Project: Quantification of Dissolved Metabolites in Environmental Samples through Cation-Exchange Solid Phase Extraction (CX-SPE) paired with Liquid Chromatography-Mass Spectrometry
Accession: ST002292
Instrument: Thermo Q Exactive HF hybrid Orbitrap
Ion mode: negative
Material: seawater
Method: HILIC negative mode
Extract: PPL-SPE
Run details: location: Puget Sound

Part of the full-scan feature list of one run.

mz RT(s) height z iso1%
214.145 123 1.9e5 - -
215.129 123 1.7e5 - -
61.115 123 1.6e5 - -
156.056 123 1.3e5 - -
191.093 123 9.8e4 - -
174.067 123 9.7e4 - -
237.134 123 9.5e4 - -
383.193 123 9.4e4 - -
239.105 123 9.0e4 - -
150.049 123 7.8e4 - -
255.100 123 7.7e4 - -
95.060 123 7.4e4 - -
196.064 123 7.3e4 - -
216.933 123 6.5e4 - -
385.151 123 6.2e4 - -
150.055 123 6.1e4 - -
225.040 123 5.4e4 - -
245.067 124 3.4e5 - -
170.046 124 8.6e4 - -
213.040 124 7.2e4 - -
206.163 124 7.1e4 - -
203.129 124 6.6e4 - -
371.135 124 6.1e4 - -
214.935 124 6.1e4 - -
184.991 124 1.8e5 - -
150.001 124 1.0e5 - -
261.098 124 5.2e4 - -
135.044 125 2.3e5 - -
181.991 125 1.1e5 - -
99.080 125 9.6e4 - -
111.008 125 7.1e4 - -
196.025 126 3.5e5 - -
195.029 126 1.1e5 - -
141.018 126 7.8e4 - -
212.134 126 5.9e4 - -
421.187 126 4.7e4 - -
149.024 127 2.3e5 - -
231.160 127 1.9e5 - -
293.151 127 1.1e5 - -
61.027 127 6.4e4 - -
95.024 128 3.1e5 - -
217.108 128 2.3e5 - -
128.034 128 1.6e5 - -
190.073 128 1.3e5 - -
111.080 128 1.2e5 - -
273.065 128 1.1e5 - -
125.096 128 9.9e4 - -
193.108 128 9.2e4 - -
104.024 128 9.0e4 - -
98.035 128 7.5e4 - -
139.050 128 7.3e4 - -
110.043 128 6.6e4 - -
123.901 128 6.5e4 - -
177.078 129 2.7e5 - -
136.016 129 2.2e5 - -
172.097 129 1.2e5 - -
272.162 129 7.5e4 - -
84.019 129 7.2e4 - -
72.992 129 6.6e4 - -
339.166 130 1.5e5 - -
182.082 130 1.3e5 - -
115.039 131 2.2e5 - -
123.081 131 1.8e5 - -
148.039 131 1.6e5 - -
179.034 131 1.2e5 - -
238.128 131 7.0e4 - -
337.906 131 6.9e4 - -
192.030 132 3.1e5 - -
261.135 132 2.8e5 - -
232.091 132 1.7e5 - -
235.109 132 1.4e5 - -
149.000 133 1.7e5 - -
61.998 133 8.5e4 - -
93.018 134 2.4e5 - -
93.000 134 2.0e5 - -
267.051 134 7.5e4 - -
295.139 135 3.2e5 - -
339.109 135 3.1e5 - -
87.008 135 3.1e5 - -
283.083 135 2.9e5 - -
351.109 135 2.9e5 - -
141.055 135 2.9e5 - -
225.161 135 2.7e5 - -
335.114 135 2.5e5 - -
231.135 135 2.5e5 - -
167.087 135 2.5e5 - -
150.055 135 2.5e5 - -
211.061 135 2.5e5 - -
393.156 135 2.4e5 - -
237.077 135 2.3e5 - -
167.034 135 2.2e5 - -
313.093 135 2.2e5 - -
215.056 135 2.2e5 - -
101.023 135 2.2e5 - -
227.056 135 2.2e5 - -
327.145 135 2.1e5 - -
83.049 135 2.1e5 - -
295.083 135 2.1e5 - -
181.050 135 1.9e5 - -
137.060 135 1.7e5 - -
154.050 135 1.7e5 - -
367.104 135 1.6e5 - -
269.067 135 1.5e5 - -
139.039 135 1.5e5 - -
303.109 135 1.5e5 - -
209.045 135 1.4e5 - -
421.151 135 1.4e5 - -
197.045 135 1.4e5 - -
317.125 135 1.4e5 - -
379.104 135 1.2e5 - -
289.120 135 1.2e5 - -
371.136 135 1.2e5 - -
107.049 135 1.2e5 - -
254.104 135 1.1e5 - -
249.077 135 1.1e5 - -
343.104 135 1.1e5 - -
425.146 135 1.1e5 - -
291.135 135 1.1e5 - -
103.039 135 9.9e4 - -
153.019 135 9.8e4 - -
164.035 135 9.6e4 - -
95.049 135 9.6e4 - -
243.051 135 9.1e4 - -
252.088 135 9.1e4 - -
182.045 135 8.7e4 - -
409.114 135 8.4e4 - -
267.099 135 7.1e4 - -
365.125 136 3.4e5 - -
255.124 136 3.4e5 - -
285.098 136 3.4e5 - -
381.156 136 3.3e5 - -
365.161 136 3.2e5 - -
379.140 136 3.2e5 - -
267.088 136 3.2e5 - -
313.130 136 3.2e5 - -
339.145 136 3.1e5 - -
271.083 136 3.1e5 - -
299.114 136 3.1e5 - -
297.135 136 3.1e5 - -
325.093 136 2.8e5 - -
327.109 136 2.8e5 - -
217.072 136 2.8e5 - -
273.098 136 2.8e5 - -
341.125 136 2.8e5 - -
323.125 136 2.7e5 - -
353.161 136 2.5e5 - -
226.108 136 2.5e5 - -
321.110 136 2.5e5 - -
113.023 136 2.5e5 - -
259.083 136 2.4e5 - -
355.140 136 2.4e5 - -
253.072 136 2.4e5 - -
369.156 136 2.4e5 - -
251.093 136 2.4e5 - -
247.119 136 2.3e5 - -
321.098 136 2.2e5 - -
369.120 136 2.2e5 - -
381.119 136 2.2e5 - -
209.082 136 2.2e5 - -
315.109 136 2.2e5 - -
259.119 136 2.1e5 - -
337.093 136 2.1e5 - -
307.130 136 2.1e5 - -
155.034 136 2.1e5 - -
301.130 136 2.0e5 - -
293.115 136 2.0e5 - -
409.151 136 2.0e5 - -
397.151 136 2.0e5 - -
223.061 136 1.9e5 - -
395.135 136 1.9e5 - -
299.078 136 1.9e5 - -
170.082 136 1.8e5 - -
123.044 136 1.8e5 - -
383.135 136 1.8e5 - -
395.171 136 1.8e5 - -
311.151 136 1.8e5 - -
239.056 136 1.7e5 - -
335.126 136 1.7e5 - -
196.061 136 1.7e5 - -
257.067 136 1.7e5 - -
305.115 136 1.7e5 - -
187.108 136 1.6e5 - -
329.125 136 1.6e5 - -
391.140 136 1.6e5 - -
295.130 136 1.6e5 - -
423.166 136 1.6e5 - -
279.099 136 1.6e5 - -
221.093 136 1.5e5 - -
299.150 136 1.5e5 - -
247.082 136 1.5e5 - -
311.078 136 1.5e5 - -
184.061 136 1.5e5 - -
343.140 136 1.5e5 - -
383.172 136 1.4e5 - -
125.023 136 1.4e5 - -
308.114 136 1.4e5 - -
265.120 136 1.4e5 - -
97.028 136 1.4e5 - -
307.094 136 1.4e5 - -
301.093 136 1.4e5 - -
203.093 136 1.4e5 - -
407.171 136 1.4e5 - -
393.120 136 1.4e5 - -
265.072 136 1.4e5 - -
109.028 136 1.3e5 - -
355.104 136 1.3e5 - -
140.071 136 1.3e5 - -
210.077 136 1.3e5 - -
189.113 136 1.3e5 - -
341.161 136 1.3e5 - -
367.177 136 1.3e5 - -
296.114 136 1.3e5 - -
357.120 136 1.3e5 - -
240.088 136 1.3e5 - -
309.110 136 1.3e5 - -
224.093 136 1.3e5 - -
337.105 136 1.3e5 - -
294.099 136 1.3e5 - -
108.044 136 1.3e5 - -
351.120 136 1.3e5 - -
411.166 136 1.2e5 - -
324.109 136 1.2e5 - -
99.008 136 1.2e5 - -
282.098 136 1.2e5 - -
291.099 136 1.2e5 - -
295.094 136 1.2e5 - -
152.071 136 1.2e5 - -
138.055 136 1.2e5 - -
111.008 136 1.2e5 - -
339.120 136 1.2e5 - -
281.067 136 1.2e5 - -
227.129 136 1.2e5 - -
353.089 136 1.2e5 - -
126.055 136 1.2e5 - -
297.109 136 1.1e5 - -
307.083 136 1.1e5 - -
208.061 136 1.1e5 - -
319.130 136 1.1e5 - -
277.120 136 1.1e5 - -
164.071 136 1.1e5 - -
312.171 136 1.1e5 - -
419.171 136 1.1e5 - -
289.093 136 1.1e5 - -
323.078 136 1.1e5 - -
385.151 136 1.1e5 - -
235.061 136 1.1e5 - -
226.072 136 1.1e5 - -
439.162 136 1.1e5 - -
228.088 136 1.0e5 - -
275.104 136 1.0e5 - -
233.093 136 1.0e5 - -
337.141 136 1.0e5 - -
280.083 136 1.0e5 - -
261.088 136 1.0e5 - -
255.051 136 1.0e5 - -
221.045 136 1.0e5 - -
341.088 136 9.9e4 - -
419.135 136 9.9e4 - -
275.114 136 9.8e4 - -
227.110 136 9.7e4 - -
411.130 136 9.5e4 - -
258.099 136 9.5e4 - -
203.056 136 9.4e4 - -
251.056 136 9.3e4 - -
435.166 136 9.3e4 - -
409.187 136 9.3e4 - -
421.187 136 9.2e4 - -
239.104 136 9.2e4 - -
329.089 136 9.1e4 - -
222.077 136 9.1e4 - -
287.078 136 9.0e4 - -
333.098 136 9.0e4 - -
397.187 136 8.6e4 - -
168.066 136 8.4e4 - -
357.156 136 8.3e4 - -
289.129 136 8.2e4 - -
399.166 136 8.2e4 - -
405.119 136 7.6e4 - -
355.177 136 7.4e4 - -
251.114 137 3.4e5 - -
145.086 137 2.2e5 - -
216.089 137 1.6e5 - -
258.146 137 1.5e5 - -
281.114 137 1.1e5 - -
251.104 137 1.1e5 - -
261.098 137 1.0e5 - -
183.029 137 6.8e4 - -
333.110 138 2.8e5 - -
310.130 138 1.0e5 - -
156.066 139 1.1e5 - -
117.091 140 7.1e4 - -
212.131 142 5.6e4 - -
166.014 144 4.5e4 - -
164.046 146 7.5e4 - -
188.919 146 7.2e4 - -
190.917 146 7.1e4 - -
76.987 146 6.6e4 - -
134.894 146 4.8e4 - -
94.029 147 1.2e5 - -
133.059 147 9.8e4 - -
61.003 147 8.3e4 - -
112.998 147 8.0e4 - -
196.064 147 7.8e4 - -
142.040 147 7.2e4 - -
255.100 147 7.0e4 - -
230.105 147 6.1e4 - -
76.003 147 5.8e4 - -
200.057 147 5.5e4 - -
178.062 147 5.4e4 - -
170.046 147 5.3e4 - -
146.046 147 5.3e4 - -
158.054 147 4.6e4 - -
147.056 147 4.5e4 - -
211.912 148 5.5e4 - -
207.087 149 9.6e4 - -
188.939 149 5.2e4 - -
228.070 149 5.1e4 - -
102.055 150 1.4e5 - -
170.975 150 6.7e4 - -
300.902 150 5.9e4 - -
212.134 150 5.3e4 - -
174.954 150 4.6e4 - -
144.974 151 4.3e4 - -
114.935 152 2.2e5 - -
187.073 153 4.4e4 - -
199.073 154 7.5e4 - -
179.057 154 6.5e4 - -
95.060 154 6.3e4 - -
124.990 155 2.7e5 - -
154.050 155 1.5e5 - -
154.998 155 1.4e5 - -
218.068 155 4.9e4 - -
205.073 155 4.7e4 - -
241.217 155 4.6e4 - -
101.035 155 4.3e4 - -
138.030 156 5.0e4 - -
100.003 156 4.8e4 - -
287.114 156 4.3e4 - -
76.003 157 6.0e4 - -
229.108 159 4.3e4 - -
174.067 160 6.7e4 - -
90.009 161 1.9e5 - -
61.017 161 1.1e5 - -
312.172 161 4.4e4 - -
61.998 165 6.9e4 - -
83.049 165 6.4e4 - -
312.012 165 4.7e4 - -
66.009 166 3.1e5 - -
121.040 166 2.1e5 - -
134.071 166 1.7e5 - -
125.035 166 1.6e5 - -
135.055 166 1.5e5 - -
160.062 166 1.1e5 - -
147.030 166 6.5e4 - -
205.073 166 5.2e4 - -
176.046 166 4.7e4 - -
227.099 166 4.7e4 - -
90.009 167 2.5e5 - -
133.040 167 1.4e5 - -
119.060 167 1.3e5 - -
191.093 167 1.1e5 - -
115.029 167 1.0e5 - -
146.035 167 9.9e4 - -
158.046 167 9.1e4 - -
229.084 167 5.1e4 - -
242.104 167 5.0e4 - -
172.051 167 4.8e4 - -
61.036 168 6.0e4 - -
105.935 169 7.6e4 - -
212.133 169 7.0e4 - -
207.865 169 6.8e4 - -
115.932 169 5.3e4 - -
166.957 169 4.3e4 - -
203.869 170 2.8e5 - -
205.867 170 2.1e5 - -
136.862 170 2.0e5 - -
212.834 170 1.4e5 - -
130.930 170 1.3e5 - -
223.798 170 9.4e4 - -
187.073 170 7.2e4 - -
426.839 170 5.9e4 - -
216.830 170 5.7e4 - -
172.070 170 5.1e4 - -
194.973 170 4.7e4 - -
171.831 171 2.8e5 - -
125.899 171 2.4e5 - -
214.832 171 1.7e5 - -
127.896 171 9.2e4 - -
560.876 171 7.7e4 - -
221.800 171 7.0e4 - -
428.837 171 5.3e4 - -
144.044 171 4.6e4 - -
61.017 172 1.5e5 - -
346.872 172 1.1e5 - -
348.870 172 9.4e4 - -
173.828 172 7.9e4 - -
326.188 172 5.0e4 - -
94.004 172 4.2e4 - -
66.009 173 3.3e5 - -
175.062 173 2.5e5 - -
